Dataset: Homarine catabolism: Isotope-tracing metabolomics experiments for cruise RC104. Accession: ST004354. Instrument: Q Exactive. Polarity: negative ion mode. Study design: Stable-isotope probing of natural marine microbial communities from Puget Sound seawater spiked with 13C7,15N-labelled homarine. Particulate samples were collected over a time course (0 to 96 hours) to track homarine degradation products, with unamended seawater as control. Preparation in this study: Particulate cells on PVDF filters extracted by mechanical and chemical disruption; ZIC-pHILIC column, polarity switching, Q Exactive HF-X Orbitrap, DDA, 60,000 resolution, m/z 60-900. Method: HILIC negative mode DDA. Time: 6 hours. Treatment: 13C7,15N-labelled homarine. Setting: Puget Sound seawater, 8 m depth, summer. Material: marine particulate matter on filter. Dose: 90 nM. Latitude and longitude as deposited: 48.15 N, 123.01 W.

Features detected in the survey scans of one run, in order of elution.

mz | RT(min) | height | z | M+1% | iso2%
61.115 | 7.88 | 8.9e4 | - | - | -
211.279 | 7.88 | 5.2e4 | - | - | -
161.045 | 7.90 | 2.0e4 | - | - | -
355.187 | 7.90 | 1.3e4 | - | - | -
129.958 | 7.90 | 1.3e4 | - | - | -
116.070 | 7.92 | 5.7e4 | - | - | -
178.071 | 7.92 | 4.4e4 | - | - | -
107.933 | 7.92 | 2.4e4 | - | - | -
325.184 | 7.92 | 1.4e4 | - | - | -
135.055 | 7.94 | 1.4e4 | - | - | -
116.927 | 7.96 | 4.0e4 | - | - | -
61.014 | 7.96 | 1.6e4 | - | - | -
161.884 | 7.96 | 1.3e4 | - | - | -
159.029 | 7.99 | 1.1e5 | 1 | 7 | -
160.060 | 7.99 | 1.8e4 | - | - | -
61.002 | 7.99 | 1.8e4 | - | - | -
136.862 | 8.01 | 3.4e4 | - | - | -
168.049 | 8.01 | 2.7e4 | - | - | -
115.006 | 8.01 | 1.6e4 | - | - | -
61.004 | 8.01 | 1.3e4 | - | - | -
157.015 | 8.03 | 9.6e4 | - | - | -
96.976 | 8.03 | 7.1e4 | - | - | -
104.927 | 8.03 | 2.2e4 | - | - | -
61.017 | 8.05 | 3.1e4 | - | - | -
222.911 | 8.05 | 1.5e4 | - | - | -
105.988 | 8.07 | 4.1e4 | - | - | -
82.048 | 8.07 | 1.4e4 | - | - | -
212.027 | 8.07 | 1.3e4 | - | - | -
107.037 | 8.07 | 1.3e4 | - | - | -
114.900 | 8.09 | 4.1e4 | - | - | -
190.009 | 8.09 | 3.0e4 | - | - | -
103.039 | 8.09 | 1.5e4 | - | - | -
159.886 | 8.12 | 3.7e4 | - | - | -
170.996 | 8.12 | 2.1e4 | - | - | -
129.018 | 8.12 | 1.8e4 | - | - | -
121.028 | 8.14 | 2.5e4 | - | - | -
183.992 | 8.14 | 1.5e4 | - | - | -
115.075 | 8.16 | 7.6e4 | - | - | -
208.007 | 8.16 | 2.5e4 | - | - | -
91.029 | 8.18 | 5.1e4 | - | - | -
129.031 | 8.18 | 1.3e4 | - | - | -
211.786 | 8.18 | 1.3e4 | - | - | -
150.016 | 8.20 | 7.3e4 | - | - | -
168.014 | 8.20 | 3.9e4 | - | - | -
213.012 | 8.20 | 1.8e4 | - | - | -
92.024 | 8.22 | 9.1e4 | - | - | -
133.051 | 8.22 | 5.2e4 | - | - | -
157.051 | 8.22 | 5.0e4 | - | - | -
175.062 | 8.22 | 4.0e4 | - | - | -
173.082 | 8.22 | 2.9e4 | - | - | -
198.078 | 8.22 | 2.3e4 | - | - | -
139.050 | 8.22 | 1.5e4 | - | - | -
304.920 | 8.22 | 1.4e4 | - | - | -
120.055 | 8.25 | 8.3e4 | - | - | -
131.035 | 8.25 | 6.4e4 | - | - | -
138.066 | 8.25 | 3.5e4 | - | - | -
212.123 | 8.25 | 2.0e4 | - | - | -
216.088 | 8.25 | 1.6e4 | - | - | -
212.026 | 8.27 | 1.9e4 | - | - | -
157.011 | 8.27 | 1.2e4 | - | - | -
141.000 | 8.29 | 7.6e4 | - | - | -
139.015 | 8.29 | 1.9e4 | - | - | -
145.051 | 8.31 | 1.1e5 | - | - | -
61.115 | 8.31 | 8.7e4 | - | - | -
131.035 | 8.31 | 6.2e4 | - | - | -
157.051 | 8.31 | 5.6e4 | - | - | -
96.055 | 8.31 | 3.8e4 | - | - | -
134.071 | 8.31 | 3.0e4 | - | - | -
123.019 | 8.31 | 2.0e4 | - | - | -
110.043 | 8.31 | 1.9e4 | - | - | -
173.046 | 8.31 | 1.7e4 | - | - | -
152.045 | 8.31 | 1.2e4 | - | - | -
121.028 | 8.33 | 2.6e4 | - | - | -
88.039 | 8.36 | 7.1e4 | - | - | -
180.957 | 8.40 | 1.0e5 | - | - | -
136.039 | 8.40 | 3.0e4 | - | - | -
119.034 | 8.40 | 2.7e4 | - | - | -
96.983 | 8.40 | 2.4e4 | - | - | -
116.898 | 8.40 | 1.5e4 | - | - | -
212.361 | 8.40 | 1.4e4 | - | - | -
61.017 | 8.42 | 3.9e4 | - | - | -
136.862 | 8.42 | 3.6e4 | - | - | -
95.984 | 8.42 | 1.3e4 | - | - | -
95.975 | 8.44 | 5.2e4 | - | - | -
212.131 | 8.44 | 3.9e4 | - | - | -
93.016 | 8.44 | 1.8e4 | - | - | -
161.884 | 8.44 | 1.4e4 | - | - | -
61.016 | 8.47 | 3.0e4 | - | - | -
345.130 | 8.47 | 1.7e4 | - | - | -
206.937 | 8.47 | 1.3e4 | - | - | -
96.976 | 8.49 | 7.3e4 | - | - | -
116.958 | 8.49 | 2.4e4 | - | - | -
248.973 | 8.49 | 1.5e4 | - | - | -
134.864 | 8.51 | 6.4e4 | - | - | -
105.935 | 8.51 | 5.5e4 | - | - | -
95.979 | 8.53 | 1.1e5 | - | - | -
146.045 | 8.53 | 3.0e4 | - | - | -
280.905 | 8.53 | 1.9e4 | - | - | -
110.035 | 8.56 | 6.9e4 | - | - | -
89.013 | 8.56 | 1.6e4 | - | - | -
